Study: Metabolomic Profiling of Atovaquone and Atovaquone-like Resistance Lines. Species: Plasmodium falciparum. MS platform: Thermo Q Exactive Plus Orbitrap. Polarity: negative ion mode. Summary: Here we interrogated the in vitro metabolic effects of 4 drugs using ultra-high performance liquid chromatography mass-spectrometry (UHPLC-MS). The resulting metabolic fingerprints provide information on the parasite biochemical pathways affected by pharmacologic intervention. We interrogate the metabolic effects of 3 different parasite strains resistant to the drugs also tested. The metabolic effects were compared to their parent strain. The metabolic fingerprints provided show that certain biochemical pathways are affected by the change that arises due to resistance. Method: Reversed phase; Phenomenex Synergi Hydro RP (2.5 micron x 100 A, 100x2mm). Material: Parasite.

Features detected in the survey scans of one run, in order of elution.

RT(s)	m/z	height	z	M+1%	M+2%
762	211.059	8.4e4	-	-	-
762	181.009	8.3e4	-	-	-
763	244.155	2.5e5	-	-	-
763	147.030	2.1e5	-	-	-
763	316.140	1.0e5	-	-	-
763	333.232	8.3e4	-	-	-
763	245.151	6.5e4	-	-	-
764	186.077	2.4e5	-	-	-
764	127.040	2.4e5	-	-	-
764	151.061	2.3e5	-	-	-
764	256.119	1.7e5	-	-	-
764	346.151	5.4e4	-	-	-
764	272.140	4.6e4	-	-	-
765	292.096	2.4e5	1	15	31
765	228.124	2.3e5	-	-	-
765	173.045	2.1e5	-	-	-
766	315.106	6.0e4	-	-	-
768	227.054	1.3e5	-	-	-
768	346.056	1.1e5	-	-	-
768	249.036	8.0e4	-	-	-
768	119.034	6.8e4	-	-	-
769	229.108	4.8e4	-	-	-
770	238.085	1.1e5	-	-	-
770	198.054	5.3e4	-	-	-
770	210.150	2.4e5	1	15	-
770	151.061	2.3e5	-	-	-
770	290.197	1.6e5	-	-	-
770	144.066	9.5e4	-	-	-
771	174.077	1.8e5	-	-	-
771	202.109	1.8e5	-	-	-
771	340.210	7.4e4	-	-	-
771	216.188	5.9e4	-	-	-
771	248.114	5.1e4	-	-	-
771	335.247	4.8e4	-	-	-
772	180.030	1.6e5	-	-	-
772	387.287	1.2e5	-	-	-
772	119.035	6.5e4	-	-	-
772	281.062	5.2e4	-	-	-
773	271.203	7.5e4	-	-	-
773	143.035	6.6e4	-	-	-
774	256.192	4.8e4	-	-	-
775	194.043	2.1e5	-	-	-
775	113.022	1.0e5	-	-	-
775	324.185	6.6e4	-	-	-
775	357.203	5.2e4	-	-	-
775	140.035	4.7e4	-	-	-
776	359.292	9.6e4	-	-	-
776	276.046	9.2e4	-	-	-
778	611.145	2.6e5	1	24	-
778	305.069	1.0e5	-	-	-
778	290.214	6.2e4	-	-	-
778	310.200	1.8e5	-	-	-
778	360.239	5.0e4	-	-	-
779	633.127	4.7e4	-	-	-
780	131.035	2.8e5	-	-	-
780	360.049	1.4e5	-	-	-
780	208.075	1.3e5	-	-	-
780	387.323	9.6e4	-	-	-
780	119.035	7.3e4	-	-	-
780	309.093	6.1e4	-	-	-
781	189.094	5.4e4	-	-	-
782	401.302	7.4e4	-	-	-
784	119.035	5.9e4	-	-	-
785	354.061	1.5e5	-	-	-
785	218.103	8.1e4	-	-	-
787	286.239	2.2e5	-	-	-
787	188.093	2.1e5	-	-	-
787	259.203	1.0e5	-	-	-
787	186.085	7.5e4	-	-	-
788	267.085	4.7e4	-	-	-
789	173.045	2.0e5	-	-	-
789	161.045	1.5e5	-	-	-
789	166.996	1.1e5	-	-	-
789	119.034	6.6e4	-	-	-
789	276.992	5.5e4	-	-	-
790	242.213	2.7e5	1	15	-
790	240.124	2.7e5	1	11	-
791	252.119	7.6e4	-	-	-
791	377.294	4.9e4	-	-	-
791	409.041	7.3e4	-	-	-
792	184.025	7.4e4	-	-	-
792	364.082	6.2e4	-	-	-
793	243.044	3.1e5	-	-	-
793	250.121	2.5e5	-	-	-
793	167.035	5.0e4	-	-	-
794	302.197	1.1e5	-	-	-
794	210.114	1.0e5	-	-	-
794	287.198	5.2e4	-	-	-
795	275.169	1.3e5	-	-	-
795	266.212	1.2e5	-	-	-
795	184.061	1.0e5	-	-	-
795	316.177	5.4e4	-	-	-
795	198.150	4.8e4	-	-	-
796	219.124	2.8e5	1	12	-
796	228.051	1.4e5	-	-	-
796	203.093	1.2e5	-	-	-
796	312.179	7.2e4	-	-	-
796	166.984	5.9e4	-	-	-
796	157.106	5.0e4	-	-	-
796	231.179	2.2e5	-	-	-
